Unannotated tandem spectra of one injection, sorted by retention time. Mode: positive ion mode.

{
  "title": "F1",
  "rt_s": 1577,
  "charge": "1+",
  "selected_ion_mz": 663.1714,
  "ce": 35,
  "peakList": [[301.2228, 741], [319.1279, 2400], [325.1628, 864], [337.0465, 554], [446.4897, 464], [448.2225, 780], [459.5286, 1039], [483.1505, 8472], [487.8029, 665], [489.0685, 610], [499.2289, 1533], [500.7316, 1069], [531.0838, 1559], [551.2878, 723], [584.4510, 588], [585.5353, 611], [602.4528, 990], [603.4144, 746], [607.2576, 626], [613.1976, 1343], [631.1732, 1160], [645.0280, 10000]]
}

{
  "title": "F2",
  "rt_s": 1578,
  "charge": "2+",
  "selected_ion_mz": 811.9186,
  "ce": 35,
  "peakList": [[666.2343, 674], [667.0764, 872], [680.1721, 1588], [680.9630, 4014], [722.6572, 414], [723.5099, 1412], [728.2636, 408], [737.1512, 10000], [737.9176, 1975], [789.0067, 2059], [793.8414, 507], [794.5807, 659], [802.4908, 336], [995.4588, 341], [1066.5541, 416], [1067.4143, 462], [1164.6520, 518], [1165.5369, 954], [1166.5400, 1501], [1167.4763, 389], [1222.5864, 396], [1223.5391, 619]]
}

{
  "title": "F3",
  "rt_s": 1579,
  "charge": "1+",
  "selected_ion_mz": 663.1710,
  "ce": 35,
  "peakList": [[253.8533, 1558], [303.2385, 1763], [319.0676, 1500], [321.1349, 1449], [336.9647, 2128], [483.1583, 7593], [494.8572, 1412], [496.3086, 2362], [498.9986, 1862], [507.3019, 2103], [528.8864, 1594], [551.1447, 2108], [552.8821, 1705], [553.6286, 1823], [573.0768, 1221], [599.3432, 1236], [602.2871, 1598], [603.2105, 4199], [607.6016, 1958], [631.4344, 2720], [644.6259, 10000], [645.4302, 6606]]
}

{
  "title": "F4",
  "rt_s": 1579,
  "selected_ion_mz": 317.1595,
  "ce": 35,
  "peakList": [[109.1293, 2332], [127.0634, 2332], [155.0105, 2651], [167.1104, 266], [169.0301, 586], [197.0984, 1119], [198.2157, 263], [211.1603, 569], [215.1228, 3425], [228.2003, 259], [229.1968, 3096], [271.2967, 452], [288.3492, 204], [299.0760, 10000], [300.0747, 211], [302.0562, 781], [303.0936, 264], [308.1169, 490]]
}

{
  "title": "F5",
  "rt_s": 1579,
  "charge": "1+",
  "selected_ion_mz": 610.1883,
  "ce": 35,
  "peakList": [[174.1221, 231], [195.1081, 1483], [196.1850, 285], [224.2484, 276], [236.1900, 933], [237.2276, 266], [336.2589, 204], [365.2183, 1120], [366.1971, 581], [368.2118, 1250], [369.3223, 446], [397.2284, 9224], [398.2568, 4485], [434.2425, 363], [436.1539, 1432], [437.1626, 560], [448.1924, 10000], [449.2147, 4141], [577.2451, 1646], [578.3896, 1560], [592.3345, 463]]
}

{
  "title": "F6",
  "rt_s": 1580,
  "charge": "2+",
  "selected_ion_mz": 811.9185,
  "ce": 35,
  "peakList": [[666.6014, 1827], [680.0582, 1449], [680.6989, 4856], [681.4604, 1428], [723.4715, 1709], [728.0775, 409], [736.6921, 3870], [737.3460, 10000], [738.1149, 1785], [788.8343, 2639], [789.4995, 993], [794.1998, 1316], [795.0676, 532], [802.5829, 519], [996.4539, 481], [1066.4939, 456], [1067.4532, 878], [1164.6267, 704], [1165.5393, 1160], [1166.6023, 2096], [1222.4489, 537], [1223.5195, 862]]
}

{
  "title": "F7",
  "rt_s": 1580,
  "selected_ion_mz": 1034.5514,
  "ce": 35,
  "peakList": [[398.3686, 386], [416.4214, 726], [578.4470, 607], [872.4938, 235], [902.5905, 614], [1016.4958, 10000], [1017.5308, 447]]
}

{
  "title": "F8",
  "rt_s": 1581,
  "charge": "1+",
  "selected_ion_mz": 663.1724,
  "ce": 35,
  "peakList": [[283.3040, 1290], [303.2590, 2815], [306.8428, 811], [319.2643, 1416], [321.1404, 1176], [429.2563, 615], [439.8077, 676], [445.2959, 1190], [483.0482, 2710], [490.3821, 736], [499.0357, 7412], [551.1611, 721], [589.3217, 674], [601.0726, 728], [605.5774, 1053], [607.4050, 556], [613.1328, 1172], [631.2011, 2625], [643.8748, 811], [645.0216, 10000], [645.7054, 1111], [653.9580, 967]]
}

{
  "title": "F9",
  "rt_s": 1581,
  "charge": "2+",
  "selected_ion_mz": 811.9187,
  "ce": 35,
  "peakList": [[665.7614, 555], [666.7313, 2229], [680.1230, 3562], [680.9473, 6343], [723.4360, 2402], [728.5672, 1006], [736.7786, 7871], [737.3992, 10000], [738.0390, 3689], [788.9131, 3945], [793.6563, 558], [794.2899, 911], [794.9615, 521], [802.7184, 785], [1065.4514, 549], [1066.5082, 1305], [1067.4525, 655], [1164.4426, 928], [1165.5581, 2330], [1166.4716, 2408], [1167.5984, 547], [1223.5737, 1125]]
}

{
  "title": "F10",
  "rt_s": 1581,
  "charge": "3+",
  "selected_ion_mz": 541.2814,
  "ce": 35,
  "peakList": [[491.3927, 1285], [497.8118, 460], [509.6348, 880], [525.5403, 654], [582.8650, 247], [680.0651, 482], [736.5384, 10000], [737.4547, 333]]
}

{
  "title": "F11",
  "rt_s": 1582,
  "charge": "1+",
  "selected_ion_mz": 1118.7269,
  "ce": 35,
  "peakList": [[409.4467, 2593], [486.2909, 2032], [629.6750, 5405], [758.3235, 2708], [777.1344, 3328], [881.2744, 5459], [891.3594, 5928], [938.4502, 1617], [1092.5121, 1864], [1100.2220, 10000]]
}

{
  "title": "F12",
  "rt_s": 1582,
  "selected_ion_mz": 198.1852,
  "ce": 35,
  "peakList": [[69.0873, 4121], [70.0560, 246], [72.0380, 2024], [81.0451, 4019], [83.0377, 9600], [85.1073, 651], [91.0673, 682], [93.0869, 4194], [96.9940, 10000], [105.0384, 363], [111.1448, 3093], [121.1296, 5288], [125.1316, 1384], [135.0267, 1212], [152.1056, 437], [163.1691, 1332], [189.0553, 228]]
}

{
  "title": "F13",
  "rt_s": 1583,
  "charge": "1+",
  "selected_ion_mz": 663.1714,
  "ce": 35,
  "peakList": [[249.2616, 489], [283.0952, 876], [303.0984, 3425], [320.9641, 1869], [325.0269, 805], [431.9984, 640], [437.2781, 873], [466.0385, 447], [483.2202, 6514], [499.1112, 4673], [502.8854, 1436], [530.9708, 660], [539.2365, 464], [549.4752, 649], [552.3090, 1027], [564.1165, 413], [595.0755, 712], [603.0082, 735], [607.2756, 1644], [613.3013, 581], [631.2654, 2893], [645.1115, 10000]]
}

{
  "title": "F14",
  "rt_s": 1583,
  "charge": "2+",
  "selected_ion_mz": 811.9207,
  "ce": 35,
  "peakList": [[666.2127, 666], [667.0125, 975], [680.2111, 2898], [681.0261, 4028], [722.8511, 544], [723.5751, 861], [728.2316, 452], [736.7510, 3840], [737.4937, 10000], [789.0069, 2717], [794.1107, 909], [802.7161, 516], [995.5731, 302], [1065.4180, 273], [1066.4424, 471], [1067.4348, 573], [1164.5327, 509], [1165.5442, 1245], [1166.5258, 1362], [1167.5410, 461], [1222.6313, 503], [1223.6177, 699]]
}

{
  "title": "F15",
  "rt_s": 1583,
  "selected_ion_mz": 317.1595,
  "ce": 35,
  "peakList": [[97.0918, 441], [109.0774, 1538], [127.1158, 2402], [144.9036, 328], [155.0788, 1991], [168.8247, 436], [197.0882, 1130], [198.1910, 217], [210.8024, 1043], [215.0975, 5039], [217.8654, 387], [229.0659, 4949], [271.2482, 694], [281.1187, 405], [299.1691, 10000], [302.2978, 350]]
}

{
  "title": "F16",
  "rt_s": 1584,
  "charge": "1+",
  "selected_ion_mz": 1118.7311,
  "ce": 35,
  "peakList": [[402.1136, 3748], [548.2070, 1047], [574.3313, 1053], [666.2242, 4363], [685.4624, 5449], [733.0919, 10000], [743.7643, 4355], [786.6666, 4478], [791.3064, 6860], [821.3369, 5396], [826.2351, 9067], [838.3312, 4272], [947.0266, 7505], [1019.8495, 3193], [1058.4906, 2983], [1082.4109, 1626], [1099.8898, 5146]]
}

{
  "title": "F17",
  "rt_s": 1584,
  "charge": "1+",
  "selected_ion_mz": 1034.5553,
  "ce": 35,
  "peakList": [[398.4165, 405], [416.3582, 800], [578.5580, 451], [872.4596, 257], [902.5035, 526], [1016.5082, 10000], [1017.5344, 229]]
}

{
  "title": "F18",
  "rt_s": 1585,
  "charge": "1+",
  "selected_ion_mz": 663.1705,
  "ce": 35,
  "peakList": [[280.0946, 2258], [302.6902, 1366], [303.2963, 3647], [308.9355, 937], [320.9626, 4951], [325.0470, 2000], [363.0893, 1404], [437.1860, 917], [451.2629, 1628], [479.0988, 1036], [483.1049, 8877], [499.0084, 5903], [500.8214, 3188], [503.1301, 1525], [510.4338, 886], [594.3830, 969], [603.0771, 1350], [607.4300, 938], [617.1937, 1503], [631.3094, 3267], [637.7446, 1638], [645.0643, 10000]]
}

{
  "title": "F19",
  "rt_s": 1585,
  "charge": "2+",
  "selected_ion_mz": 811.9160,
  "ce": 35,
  "peakList": [[666.7057, 1908], [680.1690, 3101], [680.9053, 6611], [722.5955, 834], [723.5582, 1918], [728.6036, 807], [736.8624, 6499], [737.5535, 10000], [788.8475, 3086], [789.5264, 873], [794.1707, 1927], [802.5389, 446], [995.4827, 469], [1065.7184, 499], [1066.4584, 740], [1067.4617, 517], [1164.3198, 597], [1165.4172, 1292], [1166.4398, 2230], [1167.4570, 580], [1222.8059, 801], [1223.5607, 588]]
}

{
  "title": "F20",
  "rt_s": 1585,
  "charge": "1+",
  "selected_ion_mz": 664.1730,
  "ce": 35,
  "peakList": [[303.3364, 1208], [304.0297, 1360], [326.1434, 1097], [337.9064, 1422], [447.0980, 1207], [476.4381, 1112], [478.6635, 1185], [484.0338, 1631], [499.3166, 1947], [500.2150, 3818], [552.4550, 1570], [560.9142, 1476], [564.7958, 1121], [587.1017, 1096], [592.5682, 1771], [607.3179, 2368], [618.3035, 1140], [621.2109, 1289], [621.9787, 1786], [636.5201, 1829], [645.9454, 10000], [647.5836, 1957]]
}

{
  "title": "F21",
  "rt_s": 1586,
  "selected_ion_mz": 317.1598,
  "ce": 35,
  "peakList": [[109.0898, 2561], [127.1245, 2705], [155.0090, 3079], [168.8916, 402], [197.1175, 1248], [211.0602, 970], [215.1911, 6313], [229.1149, 5933], [271.1302, 603], [281.0418, 407], [299.0897, 10000], [302.1650, 272], [308.1898, 241]]
}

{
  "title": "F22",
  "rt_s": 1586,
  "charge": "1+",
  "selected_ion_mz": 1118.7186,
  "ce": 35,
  "peakList": [[372.9594, 1838], [564.1232, 1722], [662.4575, 6797], [704.1667, 5771], [721.1871, 5181], [726.2006, 752], [734.1940, 2169], [775.3439, 1240], [779.7031, 1925], [790.8397, 10000], [794.5370, 2087], [868.1429, 3777], [888.2113, 670], [910.6597, 4448], [937.8679, 1681], [948.1649, 2517], [1011.8245, 2465], [1042.5356, 3799], [1067.3085, 998], [1076.2888, 3145], [1086.3872, 2286], [1100.4250, 2412]]
}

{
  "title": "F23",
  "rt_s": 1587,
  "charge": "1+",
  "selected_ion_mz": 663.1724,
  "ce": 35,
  "peakList": [[261.2397, 685], [283.2335, 1210], [301.3069, 1528], [303.1133, 2820], [321.2681, 715], [389.2976, 1085], [413.8552, 684], [438.1225, 693], [482.8577, 3809], [495.1520, 660], [499.1620, 2537], [521.2047, 795], [522.4206, 648], [551.3909, 1136], [568.4031, 1616], [601.2411, 822], [603.3906, 1086], [607.3979, 2008], [613.1978, 1979], [617.1690, 1216], [631.3074, 1752], [645.0394, 10000]]
}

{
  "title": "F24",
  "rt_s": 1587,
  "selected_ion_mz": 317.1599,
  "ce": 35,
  "peakList": [[97.1152, 395], [109.0430, 2656], [127.0415, 3486], [131.1148, 307], [154.9646, 3677], [168.9880, 671], [197.0721, 2700], [211.2286, 763], [215.1895, 6035], [229.1443, 7070], [299.1475, 10000], [302.2776, 372]]
}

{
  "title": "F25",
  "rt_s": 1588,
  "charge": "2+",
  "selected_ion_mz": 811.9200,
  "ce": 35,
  "peakList": [[308.1087, 277], [666.1138, 592], [666.9460, 1455], [680.5733, 6328], [681.4444, 1116], [723.1334, 1440], [724.0157, 325], [728.5875, 544], [736.7155, 3943], [737.4514, 10000], [788.9733, 2495], [794.1929, 1573], [795.1444, 305], [802.4211, 429], [995.4515, 355], [1066.4841, 444], [1067.5444, 668], [1164.5688, 569], [1165.5468, 1119], [1166.5503, 1715], [1222.5032, 455], [1223.4673, 809]]
}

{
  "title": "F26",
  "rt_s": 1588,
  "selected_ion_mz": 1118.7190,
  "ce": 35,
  "peakList": [[471.0452, 4929], [496.4300, 2515], [527.4554, 10000], [561.7892, 7158], [627.2480, 3806], [629.5980, 2563], [635.9124, 3750], [692.3008, 4087], [694.6862, 1470], [711.8880, 8501], [742.0670, 4370], [785.8895, 4519], [803.3989, 1794], [840.9277, 1102], [843.4967, 762], [875.7754, 6328], [932.6311, 3525], [956.4260, 5073], [1018.5195, 9287], [1038.7434, 3030], [1053.9629, 3083], [1104.6704, 956]]
}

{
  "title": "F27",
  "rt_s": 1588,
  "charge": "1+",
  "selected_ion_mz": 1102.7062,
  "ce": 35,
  "peakList": [[339.2429, 755], [357.2975, 613], [485.1805, 2343], [486.2060, 2053], [504.3562, 993], [598.3685, 426], [607.3508, 1055], [608.4126, 1127], [620.4910, 713], [647.2055, 2382], [648.2884, 3306], [665.1776, 9644], [666.2289, 10000], [731.6753, 444], [745.7504, 457], [860.4209, 530], [892.3967, 1804], [893.2393, 1429], [1043.5759, 609], [1044.4650, 3062], [1074.5605, 406], [1084.6051, 5347]]
}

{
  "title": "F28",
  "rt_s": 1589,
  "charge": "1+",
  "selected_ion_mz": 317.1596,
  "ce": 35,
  "peakList": [[97.1056, 281], [109.0888, 2471], [127.0726, 2905], [154.9823, 4175], [168.9391, 439], [197.0787, 1548], [210.9676, 649], [215.1581, 5063], [229.1003, 5708], [299.1846, 10000]]
}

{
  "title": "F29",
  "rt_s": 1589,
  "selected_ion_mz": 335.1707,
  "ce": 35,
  "peakList": [[189.0094, 1411], [197.0028, 2891], [207.1034, 1461], [215.1617, 931], [241.1907, 1211], [253.2556, 4089], [259.1218, 2021], [261.0853, 1812], [262.1864, 1534], [272.0217, 1895], [274.9274, 1127], [277.2053, 1696], [280.2100, 1101], [289.1697, 10000], [291.2980, 1165], [293.1012, 3118], [295.7258, 5117], [303.1885, 1212], [305.3098, 1151], [307.1797, 3975], [317.3085, 3379], [325.9371, 2074]]
}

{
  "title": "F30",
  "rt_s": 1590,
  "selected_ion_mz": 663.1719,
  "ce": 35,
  "peakList": [[283.2487, 5430], [303.2831, 2563], [337.2058, 2156], [380.2159, 2551], [424.4194, 2539], [451.2151, 2595], [454.9828, 6431], [469.2814, 2369], [483.2273, 2266], [488.7155, 2371], [499.0944, 5151], [551.4083, 4578], [565.6053, 4883], [581.9053, 6152], [592.4510, 4329], [606.4069, 2297], [609.7562, 4514], [619.3362, 5742], [631.4852, 9878], [635.1691, 3066], [644.1885, 2893], [645.1032, 10000]]
}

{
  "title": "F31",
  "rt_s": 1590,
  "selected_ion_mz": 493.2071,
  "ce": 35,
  "peakList": [[165.0865, 538], [255.1713, 729], [257.1548, 854], [273.1259, 268], [283.1897, 778], [301.1744, 10000], [319.1251, 5034], [326.1087, 481], [331.1118, 8457], [448.9469, 413], [457.0998, 661], [475.2273, 3613]]
}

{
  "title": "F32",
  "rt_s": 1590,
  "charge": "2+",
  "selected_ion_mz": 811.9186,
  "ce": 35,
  "peakList": [[666.2990, 539], [667.0430, 1321], [680.3171, 3179], [681.0515, 3735], [722.7682, 529], [723.5482, 1304], [728.5670, 586], [736.8287, 4998], [737.5046, 10000], [788.9664, 3284], [793.8929, 719], [794.6117, 1006], [802.5370, 682], [1065.4875, 375], [1066.6047, 712], [1067.5813, 676], [1164.5673, 542], [1165.6508, 1362], [1166.5443, 1309], [1167.6017, 497], [1222.4336, 574], [1223.4933, 703]]
}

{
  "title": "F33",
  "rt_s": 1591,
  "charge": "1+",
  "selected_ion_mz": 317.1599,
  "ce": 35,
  "peakList": [[109.1266, 2430], [127.1522, 2732], [155.0028, 3682], [168.9158, 635], [197.0038, 2542], [211.1454, 638], [215.0423, 5327], [229.1607, 6226], [299.1260, 10000]]
}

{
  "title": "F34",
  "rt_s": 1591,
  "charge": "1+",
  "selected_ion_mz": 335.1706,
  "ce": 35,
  "peakList": [[121.1258, 533], [173.0930, 1040], [177.1502, 1047], [183.2177, 763], [217.1624, 572], [221.0817, 541], [239.1689, 715], [244.9979, 1171], [249.0085, 2776], [259.1560, 599], [261.2653, 621], [289.0063, 3936], [290.7128, 721], [295.7129, 2076], [299.1531, 948], [300.8070, 879], [306.0824, 1626], [307.2374, 2068], [308.0063, 872], [315.0699, 1015], [317.2133, 10000], [325.7524, 1071]]
}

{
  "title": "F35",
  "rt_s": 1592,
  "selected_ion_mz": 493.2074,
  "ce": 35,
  "peakList": [[165.1541, 546], [231.1657, 209], [255.2377, 425], [257.2856, 469], [273.0927, 380], [283.1780, 1334], [301.2039, 10000], [319.1944, 3403], [331.1321, 7734], [332.1979, 202], [457.3222, 457], [475.0969, 3474]]
}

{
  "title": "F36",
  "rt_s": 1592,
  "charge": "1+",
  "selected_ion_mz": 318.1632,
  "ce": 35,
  "peakList": [[97.0357, 330], [109.0876, 1487], [127.0692, 1176], [127.9877, 619], [154.8921, 1515], [156.0813, 1061], [169.0162, 429], [198.1698, 896], [211.2640, 219], [211.8747, 493], [215.1221, 2534], [216.0633, 3848], [229.2783, 1156], [230.1131, 4106], [257.7728, 351], [290.0146, 393], [300.1274, 10000]]
}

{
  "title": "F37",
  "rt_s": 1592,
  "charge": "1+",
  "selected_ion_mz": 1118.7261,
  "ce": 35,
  "peakList": [[346.7499, 2888], [569.1460, 3066], [571.8182, 3247], [598.6454, 2267], [678.3450, 2778], [702.2245, 3401], [749.4033, 2700], [762.0679, 2498], [766.8450, 10000], [785.3829, 3999], [791.2252, 4202], [832.1575, 4060], [841.3021, 6128], [842.0923, 2566], [880.0367, 2920], [930.7260, 3657], [939.3507, 2622], [983.6565, 3389], [1013.6218, 2196], [1024.9321, 2954], [1072.8242, 2678], [1084.8849, 4302]]
}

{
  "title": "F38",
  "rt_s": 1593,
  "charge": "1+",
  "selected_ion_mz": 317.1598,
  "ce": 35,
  "peakList": [[97.0685, 242], [109.0776, 2284], [127.0721, 2191], [155.0928, 2964], [169.0040, 423], [197.0566, 1755], [210.9067, 663], [215.1360, 4915], [229.0719, 5225], [299.0445, 10000]]
}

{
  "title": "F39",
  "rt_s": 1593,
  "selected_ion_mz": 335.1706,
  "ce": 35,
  "peakList": [[172.9991, 386], [181.0990, 1506], [198.0253, 575], [223.0531, 1121], [239.0840, 1057], [245.2244, 1720], [251.2138, 1026], [261.0996, 650], [262.1951, 1242], [275.2881, 1204], [277.2831, 1713], [278.0835, 811], [289.1586, 5029], [293.2372, 1154], [301.7655, 3623], [303.3578, 1472], [305.2577, 637], [307.1786, 1487], [315.1261, 646], [317.1601, 10000], [318.3435, 855], [320.2462, 2717]]
}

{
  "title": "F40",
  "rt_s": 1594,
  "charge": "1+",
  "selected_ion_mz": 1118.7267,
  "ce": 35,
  "peakList": [[627.5020, 4736], [681.5540, 9370], [682.1606, 3718], [692.1378, 5391], [693.7288, 5024], [702.4513, 5928], [703.5562, 3835], [731.7480, 4023], [740.7605, 6685], [742.3988, 5396], [780.5682, 4475], [791.9364, 7173], [842.0376, 8936], [842.9896, 3943], [880.4919, 3799], [956.0245, 5054], [982.8865, 5625], [988.9066, 4946], [1018.7632, 10000], [1028.8588, 4336], [1030.2363, 3828], [1066.8682, 4500]]
}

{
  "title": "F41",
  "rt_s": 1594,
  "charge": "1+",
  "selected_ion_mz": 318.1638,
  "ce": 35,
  "peakList": [[97.1289, 352], [98.0181, 334], [109.1381, 2448], [127.1110, 1677], [128.0692, 1694], [155.1033, 2329], [156.0891, 2576], [197.0764, 649], [197.9494, 839], [211.8162, 331], [215.0572, 1989], [229.1514, 2452], [230.2105, 5718], [236.7288, 287], [272.0503, 817], [282.0797, 368], [283.0286, 363], [288.2351, 260], [290.1587, 300], [300.1221, 10000], [301.1473, 612], [303.1251, 549]]
}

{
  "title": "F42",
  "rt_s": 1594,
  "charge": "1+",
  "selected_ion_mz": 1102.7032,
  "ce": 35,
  "peakList": [[391.3321, 632], [485.2569, 1583], [486.3019, 2644], [487.2494, 975], [514.0864, 530], [536.1975, 479], [599.3890, 493], [607.2398, 739], [608.3187, 1567], [647.2185, 1864], [647.8192, 735], [648.4251, 3035], [665.2426, 5791], [666.2624, 10000], [746.4634, 482], [875.2617, 459], [891.4885, 482], [892.4089, 798], [893.3431, 1219], [971.5073, 959], [1044.4594, 3289], [1084.4465, 4575]]
}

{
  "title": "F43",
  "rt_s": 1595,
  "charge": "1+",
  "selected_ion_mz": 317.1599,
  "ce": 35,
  "peakList": [[96.9666, 280], [109.0157, 2280], [127.0599, 2468], [155.0838, 3342], [168.9760, 440], [197.0293, 1729], [210.8913, 706], [215.1796, 5200], [229.1393, 5537], [299.1101, 10000]]
}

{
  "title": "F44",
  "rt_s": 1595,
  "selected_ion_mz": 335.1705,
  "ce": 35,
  "peakList": [[123.0483, 812], [165.1677, 746], [170.9210, 1176], [206.1703, 1097], [215.1399, 901], [233.2351, 1864], [237.1642, 885], [243.2056, 1536], [244.9287, 1176], [249.2978, 1616], [251.2395, 1182], [261.1104, 1953], [275.1024, 1606], [276.2632, 789], [289.1011, 5010], [299.0534, 1973], [307.0526, 932], [316.1353, 1028], [317.1394, 10000], [320.3412, 728], [326.1925, 2905], [327.7232, 1027]]
}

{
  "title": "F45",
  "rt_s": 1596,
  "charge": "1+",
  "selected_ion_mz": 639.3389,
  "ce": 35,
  "peakList": [[193.0972, 1166], [211.2265, 1588], [267.1912, 1078], [283.2836, 483], [285.2656, 978], [301.2495, 764], [315.1765, 750], [345.2000, 490], [375.1460, 452], [393.3419, 500], [411.1942, 1095], [427.2784, 548], [459.3564, 3894], [477.2500, 4419], [495.2445, 3013], [529.1919, 751], [543.2121, 488], [567.3695, 954], [578.4728, 469], [585.3458, 3054], [603.3630, 5278], [621.3133, 10000]]
}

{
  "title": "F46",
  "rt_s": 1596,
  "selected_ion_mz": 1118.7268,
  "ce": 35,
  "peakList": [[578.7328, 7607], [634.9403, 5674], [684.8039, 5830], [702.5320, 3491], [703.5249, 3560], [723.8928, 3564], [758.5860, 5884], [767.8877, 4688], [776.9816, 4924], [815.7400, 3484], [843.5359, 4543], [936.9854, 5430], [939.2798, 6812], [956.2595, 3887], [991.0876, 10000], [1008.5902, 3362], [1017.8678, 3145], [1019.5100, 9927], [1026.4404, 4070], [1052.4990, 4795], [1054.4890, 7139], [1100.3746, 3970]]
}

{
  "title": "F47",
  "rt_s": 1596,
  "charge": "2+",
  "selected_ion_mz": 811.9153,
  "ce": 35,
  "peakList": [[666.6544, 1072], [667.4868, 298], [679.8974, 609], [680.7023, 3889], [681.4296, 721], [722.7025, 302], [723.5046, 996], [728.2084, 307], [737.1671, 10000], [737.9770, 1891], [788.7944, 1534], [789.4578, 598], [794.1728, 945], [802.5967, 393], [1066.4786, 294], [1067.4825, 503], [1164.4250, 476], [1165.4871, 854], [1166.4565, 1143], [1167.4153, 341], [1222.5533, 365], [1223.5635, 544]]
}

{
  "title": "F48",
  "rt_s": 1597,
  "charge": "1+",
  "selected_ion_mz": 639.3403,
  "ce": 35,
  "peakList": [[193.1736, 637], [211.1725, 1887], [267.2175, 1952], [283.2715, 1340], [285.2457, 1528], [315.1902, 643], [355.2924, 1043], [375.2719, 803], [411.2980, 1713], [441.2976, 583], [449.3121, 715], [459.2745, 3633], [477.2645, 3486], [493.3658, 804], [495.2710, 2494], [567.2172, 970], [573.3799, 680], [578.5731, 735], [585.3343, 2925], [603.1745, 5898], [620.7642, 567], [621.3647, 10000]]
}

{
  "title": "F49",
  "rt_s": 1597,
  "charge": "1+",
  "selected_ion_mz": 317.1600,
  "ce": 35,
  "peakList": [[97.1303, 286], [109.0638, 2281], [127.0728, 2949], [131.1165, 204], [155.0629, 3730], [168.9913, 688], [197.0051, 1957], [210.8993, 941], [215.0962, 5967], [229.1700, 6108], [246.1529, 257], [299.0394, 10000], [308.0875, 217]]
}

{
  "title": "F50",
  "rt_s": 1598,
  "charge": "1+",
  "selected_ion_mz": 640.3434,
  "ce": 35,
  "peakList": [[211.1788, 1106], [212.1821, 587], [260.0985, 643], [266.9717, 975], [268.1044, 784], [394.1578, 683], [404.2017, 588], [411.1208, 621], [412.2192, 797], [429.1929, 1624], [459.3298, 793], [460.3085, 2900], [461.4243, 679], [477.4668, 866], [478.1832, 3042], [496.1123, 1716], [568.2857, 565], [586.3038, 1656], [604.3443, 6528], [609.3377, 680], [613.2361, 1547], [622.2239, 10000]]
}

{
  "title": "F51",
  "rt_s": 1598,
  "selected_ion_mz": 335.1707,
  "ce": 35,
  "peakList": [[151.1108, 414], [199.0857, 547], [205.2235, 453], [228.9198, 471], [237.1255, 1464], [239.1207, 992], [246.9798, 511], [250.8882, 2347], [262.1590, 2095], [267.2169, 441], [273.1397, 869], [282.9868, 772], [289.1609, 6929], [291.3008, 2272], [292.1700, 757], [294.2984, 1670], [299.1149, 4106], [304.7385, 2666], [307.2020, 860], [314.3271, 714], [317.1727, 10000], [326.3564, 851]]
}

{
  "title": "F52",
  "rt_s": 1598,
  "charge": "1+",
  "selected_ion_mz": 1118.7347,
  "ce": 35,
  "peakList": [[634.8827, 6123], [658.8374, 6562], [693.0537, 3064], [702.8121, 3579], [734.4617, 8247], [742.2959, 7866], [755.8422, 5952], [758.2032, 4707], [775.9841, 3254], [791.2793, 5254], [819.3951, 3672], [885.6141, 5317], [907.6646, 3442], [981.8625, 2966], [1017.5886, 3462], [1021.6774, 4834], [1034.3839, 3630], [1055.6157, 10000], [1078.1121, 5088], [1103.0388, 4233], [1104.4895, 4971], [1105.1223, 5918]]
}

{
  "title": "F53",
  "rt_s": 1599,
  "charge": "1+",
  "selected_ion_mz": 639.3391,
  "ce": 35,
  "peakList": [[193.1834, 454], [211.2551, 1592], [267.2578, 1447], [285.1814, 886], [301.2209, 500], [315.1852, 729], [355.2571, 467], [385.3753, 526], [393.1900, 524], [411.3126, 1248], [449.3062, 399], [459.3571, 3677], [477.3098, 3738], [493.3350, 840], [495.2924, 2017], [501.0956, 540], [547.1507, 394], [557.4625, 410], [567.3774, 649], [585.4401, 1732], [603.2315, 4863], [621.2491, 10000]]
}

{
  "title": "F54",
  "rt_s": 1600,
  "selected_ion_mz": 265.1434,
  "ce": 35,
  "peakList": [[119.0014, 917], [149.1053, 659], [166.1038, 526], [167.0893, 1094], [174.0224, 528], [189.2372, 397], [191.0669, 484], [193.0620, 418], [199.0333, 483], [201.1869, 439], [201.9605, 1964], [209.2139, 1044], [213.1966, 563], [219.1135, 767], [221.1309, 451], [223.0925, 876], [229.1904, 524], [238.0571, 4214], [247.2125, 10000], [248.2775, 550], [250.0687, 392], [251.1334, 376]]
}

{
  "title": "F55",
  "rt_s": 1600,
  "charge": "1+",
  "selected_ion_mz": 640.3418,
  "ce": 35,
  "peakList": [[211.2397, 695], [268.2490, 683], [337.7612, 570], [355.3051, 634], [356.1050, 575], [376.2930, 638], [397.2479, 922], [412.3596, 565], [429.1769, 3069], [450.2371, 579], [459.2994, 726], [460.2953, 3657], [461.2542, 1152], [477.4136, 1475], [478.2062, 2147], [479.3547, 527], [496.2463, 2153], [576.8055, 897], [586.2708, 2238], [604.3900, 6035], [613.1426, 3186], [622.2432, 10000]]
}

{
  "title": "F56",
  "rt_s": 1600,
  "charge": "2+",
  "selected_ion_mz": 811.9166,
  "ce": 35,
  "peakList": [[666.2939, 1165], [667.0575, 945], [680.1669, 2778], [680.9240, 5415], [722.8928, 646], [723.5566, 1401], [728.6689, 769], [736.7413, 4382], [737.3981, 10000], [738.1789, 2524], [789.0397, 2196], [794.1163, 1602], [802.5685, 622], [995.5550, 490], [996.5766, 512], [1066.5385, 753], [1067.4973, 733], [1164.6104, 828], [1165.5895, 1241], [1166.6152, 1813], [1222.5973, 535], [1223.5865, 758]]
}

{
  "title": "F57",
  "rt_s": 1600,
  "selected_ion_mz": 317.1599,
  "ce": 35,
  "peakList": [[109.0737, 1849], [127.0960, 2983], [155.0602, 2966], [169.0225, 586], [197.0349, 1494], [211.1173, 751], [215.1084, 5479], [229.1544, 5259], [271.2177, 432], [281.1530, 303], [287.0574, 294], [289.0540, 235], [299.0690, 10000], [302.0515, 689]]
}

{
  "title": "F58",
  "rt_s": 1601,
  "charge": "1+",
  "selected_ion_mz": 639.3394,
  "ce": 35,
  "peakList": [[193.1597, 697], [211.2515, 1859], [267.2196, 1742], [273.3178, 793], [285.2145, 825], [315.1797, 666], [319.1589, 713], [337.0427, 728], [355.1226, 768], [375.1658, 673], [385.4573, 705], [393.0010, 725], [449.2902, 652], [459.4285, 2756], [477.3069, 5947], [495.2506, 2375], [511.5438, 799], [543.2989, 969], [573.3102, 638], [585.2033, 2469], [603.3359, 5776], [621.2713, 10000]]
}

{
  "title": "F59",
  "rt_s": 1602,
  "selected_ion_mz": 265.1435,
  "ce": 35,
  "peakList": [[100.0559, 402], [131.0637, 541], [151.1599, 848], [163.1402, 687], [166.1197, 589], [169.2197, 276], [171.1647, 309], [176.9957, 381], [181.2301, 325], [189.0572, 424], [194.1214, 486], [202.0665, 1534], [213.0047, 306], [215.1561, 269], [219.1687, 1055], [221.2165, 519], [223.1963, 551], [229.1656, 854], [233.2412, 507], [237.8692, 3091], [247.1270, 10000], [247.9639, 580]]
}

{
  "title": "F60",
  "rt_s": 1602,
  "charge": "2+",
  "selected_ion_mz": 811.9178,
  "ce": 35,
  "peakList": [[666.0779, 627], [666.9379, 1075], [680.3289, 3992], [681.0505, 4312], [722.5949, 450], [723.5460, 1737], [728.1697, 571], [736.6390, 3254], [737.3656, 10000], [738.1187, 2256], [788.9620, 3362], [793.8837, 855], [794.5129, 942], [802.5304, 468], [1066.5231, 744], [1067.5035, 698], [1164.4121, 652], [1165.4714, 1204], [1166.4749, 1918], [1167.6184, 410], [1222.5830, 546], [1223.5677, 750]]
}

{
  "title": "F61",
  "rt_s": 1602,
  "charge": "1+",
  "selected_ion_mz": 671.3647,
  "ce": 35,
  "peakList": [[249.2773, 2476], [267.3311, 1881], [373.3306, 1400], [459.3580, 1832], [477.2838, 2220], [487.2155, 2576], [488.9510, 2517], [491.1937, 5093], [496.9907, 2455], [504.7496, 2588], [509.3640, 5918], [511.3845, 3076], [543.3754, 1758], [555.1047, 2463], [573.1426, 2405], [585.2679, 1984], [600.9313, 1268], [620.4554, 2189], [621.2421, 1371], [641.3478, 2065], [652.7999, 4546], [653.4194, 10000]]
}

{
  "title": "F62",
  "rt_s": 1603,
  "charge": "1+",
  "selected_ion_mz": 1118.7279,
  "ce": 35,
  "peakList": [[570.8834, 2595], [618.2678, 1083], [647.5465, 3435], [654.0139, 2959], [664.3688, 2076], [668.5909, 1504], [682.4016, 6167], [726.0513, 1543], [741.2479, 5693], [809.1998, 4175], [830.5640, 1082], [911.5211, 4023], [956.6747, 3494], [971.4186, 1683], [1024.9816, 10000], [1040.6547, 1836], [1053.6433, 7681], [1090.6095, 4075]]
}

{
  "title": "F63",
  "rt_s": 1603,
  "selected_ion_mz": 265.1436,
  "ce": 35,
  "peakList": [[85.1020, 543], [93.0626, 410], [129.1538, 365], [134.9944, 404], [149.0671, 379], [167.1046, 834], [174.1242, 632], [175.0771, 489], [187.1745, 916], [194.2181, 702], [200.9530, 1283], [201.9517, 2805], [205.1023, 1552], [209.0701, 925], [219.1380, 2025], [222.9939, 587], [237.0518, 915], [237.9811, 4458], [247.1827, 10000], [248.2564, 532], [249.1052, 1798], [256.1191, 369]]
}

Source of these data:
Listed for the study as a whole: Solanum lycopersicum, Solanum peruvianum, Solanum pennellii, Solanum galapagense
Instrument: LTQ-FT (Thermo Fisher Scientific)
Sample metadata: tissue: fruit; cultivar: LA0716; organism: Solanum pennellii
Study: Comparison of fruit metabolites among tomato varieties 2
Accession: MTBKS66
